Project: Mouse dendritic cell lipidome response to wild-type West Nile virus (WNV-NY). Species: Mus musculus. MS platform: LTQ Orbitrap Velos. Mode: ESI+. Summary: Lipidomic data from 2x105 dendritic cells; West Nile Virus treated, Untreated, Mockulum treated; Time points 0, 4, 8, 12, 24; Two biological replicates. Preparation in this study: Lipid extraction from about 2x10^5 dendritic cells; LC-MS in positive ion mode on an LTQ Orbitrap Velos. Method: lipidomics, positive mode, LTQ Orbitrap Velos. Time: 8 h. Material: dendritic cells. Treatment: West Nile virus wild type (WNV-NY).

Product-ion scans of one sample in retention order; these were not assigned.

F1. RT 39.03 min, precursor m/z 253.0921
98.9852(100)
108.9276(82)
109.1020(22)
116.9694(48)
119.1010(18)
132.9643(78)
150.9570(25)
150.9752(31)
168.9858(76)
196.1716(17)
214.2339(18)
235.1337(23)
235.1680(30)
250.1446(14)

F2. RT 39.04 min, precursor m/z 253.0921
123.0822(6)
151.0741(19)
153.2026(6)
175.0045(50)
176.9765(11)
193.0965(68)
195.0731(18)
196.0543(12)
197.1508(33)
207.1074(9)
211.1246(52)
211.9789(8)
221.2522(8)
235.2249(100)

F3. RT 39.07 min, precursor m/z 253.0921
111.0964(10)
150.1936(9)
151.1948(16)
157.1314(11)
175.1396(22)
177.0216(38)
179.1503(13)
193.0619(67)
195.0863(32)
197.1183(33)
211.1242(69)
217.1713(24)
225.2325(10)
235.1612(100)

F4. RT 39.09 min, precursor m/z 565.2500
215.2170(5)
241.2061(6)
271.2741(10)
281.2803(8)
282.3418(7)
335.2977(15)
389.2600(3)
453.2020(9)
479.9421(3)
509.1772(100)
547.3741(14)
548.4337(11)
549.1874(3)
556.2308(5)

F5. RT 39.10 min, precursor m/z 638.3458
133.0868(4)
284.2898(2)
305.7097(3)
353.1925(8)
354.1959(11)
393.0884(8)
394.0936(9)
518.9073(2)
525.1801(9)
526.1874(28)
581.2445(12)
582.2486(100)
582.3354(7)
588.4335(2)

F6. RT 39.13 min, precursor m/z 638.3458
526.1799(3)
581.2560(16)
582.2739(100)
583.3781(5)
620.6717(4)
621.3630(23)
629.4872(9)

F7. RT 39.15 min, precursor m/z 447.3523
141.1572(72)
149.0412(4)
289.2175(86)
307.1826(45)
312.2483(6)
342.1091(7)
365.0621(9)
411.2724(6)
412.4315(7)
428.5018(5)
429.4232(22)
430.3599(28)
431.1458(100)
438.6758(9)

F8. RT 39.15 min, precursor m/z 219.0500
95.0503(8)
105.0460(9)
141.0020(61)
219.0499(100)

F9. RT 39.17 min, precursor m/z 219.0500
77.0243(14)
95.1150(9)
108.9032(6)
141.0511(100)
142.9661(6)
159.2008(21)
177.2027(23)
177.9732(8)
191.1377(3)
192.1498(10)
201.1432(52)

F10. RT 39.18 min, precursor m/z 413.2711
111.0444(4)
126.1354(3)
189.0175(10)
195.0310(3)
255.0619(3)
293.7727(3)
301.1439(46)
332.1317(3)
336.2869(3)
349.1866(3)
350.9617(3)
413.2698(100)

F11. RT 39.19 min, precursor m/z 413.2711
129.0037(10)
185.1314(14)
189.1222(13)
211.1978(14)
255.2111(13)
268.9158(13)
301.1150(64)
302.0495(21)
313.1479(24)
353.3612(36)
368.6894(14)
371.3171(15)
395.3476(100)
396.3287(29)

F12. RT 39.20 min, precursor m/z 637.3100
147.1183(3)
165.0329(11)
241.0642(5)
297.1286(7)
337.0270(14)
353.1908(46)
393.0902(31)
469.1218(6)
525.1813(48)
525.2526(6)
581.2418(100)
581.3184(15)

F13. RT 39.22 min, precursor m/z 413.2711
129.0514(6)
185.0951(11)
269.2519(19)
273.0656(7)
301.1020(100)
315.3408(5)
329.1286(8)
355.2637(6)
361.6770(6)
367.3344(6)
369.7103(8)
371.0580(14)
395.2076(36)
396.2838(12)

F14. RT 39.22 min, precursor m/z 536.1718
149.0464(48)
167.0573(19)
221.0868(9)
223.0664(10)
225.0462(3)
239.0972(6)
281.0541(47)
299.0649(100)
341.0208(6)
344.9795(22)
355.0760(2)
359.0319(17)
415.0415(38)
503.1141(3)

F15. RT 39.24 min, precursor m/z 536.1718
255.2291(3)
281.0356(27)
299.1905(4)
491.4801(3)
501.8785(2)
503.2040(52)
517.0622(5)
518.5436(18)
519.2350(100)
520.0496(5)

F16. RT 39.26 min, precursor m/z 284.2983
88.0731(100)
109.1312(36)
116.0896(55)
129.0903(38)
163.1836(28)
178.1606(28)
183.0195(30)
191.1332(31)
200.2176(55)
214.1243(27)
256.3019(90)
266.2763(74)
267.2111(68)
270.0584(36)

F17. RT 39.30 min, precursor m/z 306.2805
174.2097(10)
175.0952(9)
209.0992(8)
234.0887(8)
243.1596(12)
247.8285(12)
260.2063(15)
268.3241(27)
273.1662(9)
277.1514(9)
279.1690(9)
288.2924(100)
289.1401(29)
298.3291(9)

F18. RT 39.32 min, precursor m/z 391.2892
89.0157(2)
113.0861(29)
148.9160(78)
166.9760(17)
233.1725(2)
251.1781(3)
261.0772(17)
277.2695(2)
279.0893(100)
373.1817(12)

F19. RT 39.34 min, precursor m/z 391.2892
71.0814(20)
113.1373(34)
148.9681(74)
166.9779(20)
195.1117(3)
251.1253(2)
257.2267(3)
261.1760(18)
278.2017(3)
279.1038(100)
333.1703(2)
346.3606(2)
373.3245(12)
374.0380(2)

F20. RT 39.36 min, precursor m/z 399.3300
199.0917(20)
205.2310(3)
219.2133(4)
245.1209(6)
255.2229(4)
259.1669(4)
269.0323(3)
273.2743(5)
287.2162(4)
299.1349(100)
315.2570(3)
353.3746(45)
363.4263(3)
381.2932(28)

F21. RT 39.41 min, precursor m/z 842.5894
523.3921(41)
558.9591(33)
571.5487(60)
572.6709(33)
573.7039(53)
585.6398(100)
586.6432(48)
587.5208(91)
599.6128(48)
601.7644(46)
779.3629(28)
807.6357(37)
824.4340(92)
825.2892(46)

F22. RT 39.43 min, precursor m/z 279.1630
149.0436(41)
151.1724(4)
163.1565(6)
167.1433(9)
181.1465(6)
191.1710(5)
195.1881(6)
205.1025(100)
219.1229(4)
223.2408(10)
235.1787(6)
251.1887(6)
261.2691(74)
262.2146(15)

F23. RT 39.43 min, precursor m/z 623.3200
117.0113(6)
271.2105(5)
272.2125(7)
273.2144(5)
279.1169(4)
280.1206(4)
336.1835(5)
417.1615(6)
433.1580(4)
434.1614(16)
435.1638(9)
510.1973(4)
511.1957(8)
623.3236(100)

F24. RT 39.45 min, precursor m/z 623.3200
242.2696(8)
271.2570(8)
272.2193(16)
336.2314(12)
417.1938(31)
433.4328(8)
434.2763(12)
455.2566(7)
509.2490(7)
510.2916(16)
511.2487(46)
566.3412(25)
567.2892(100)
605.2224(9)

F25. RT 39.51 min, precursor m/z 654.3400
227.1555(3)
283.2877(3)
397.2733(23)
398.2321(15)
465.6821(3)
484.5555(3)
569.1033(6)
573.5442(3)
597.1116(5)
598.2143(14)
611.4528(3)
635.5928(3)
637.2707(100)
638.1291(6)

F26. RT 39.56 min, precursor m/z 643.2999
369.3222(9)
387.3196(17)
450.8627(13)
483.8842(10)
559.1855(13)
580.3737(16)
581.5050(19)
583.3569(11)
606.3729(19)
616.5180(14)
624.6291(44)
625.7405(100)
626.5679(33)
634.3550(10)

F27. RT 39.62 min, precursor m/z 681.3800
367.0763(30)
443.0910(53)
584.4604(30)
587.4498(34)
597.0234(31)
616.3801(64)
622.4288(86)
641.4711(36)
663.2277(100)
663.9789(42)
664.8601(57)
668.3945(43)
671.6247(98)
672.6835(48)

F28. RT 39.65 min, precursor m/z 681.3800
311.2766(40)
521.1847(24)
581.2314(28)
621.4089(38)
623.4265(32)
626.9391(38)
635.3211(27)
636.5342(51)
637.4937(45)
653.2503(26)
663.4720(100)
668.3351(48)
669.8123(24)
672.8899(60)

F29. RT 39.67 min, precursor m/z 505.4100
393.4261(12)
400.2075(12)
403.4326(10)
412.1061(10)
418.3908(11)
431.4406(11)
449.1507(9)
460.5044(51)
470.4546(10)
478.2507(9)
487.4862(100)
488.4895(77)
496.8978(18)
499.3759(11)

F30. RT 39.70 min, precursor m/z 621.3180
159.0823(4)
213.1661(4)
215.1454(11)
223.0544(11)
243.1769(3)
271.2086(20)
279.1174(19)
335.1805(16)
377.0954(3)
433.1588(23)
453.1278(14)
509.1906(33)
565.2541(5)
621.3169(100)
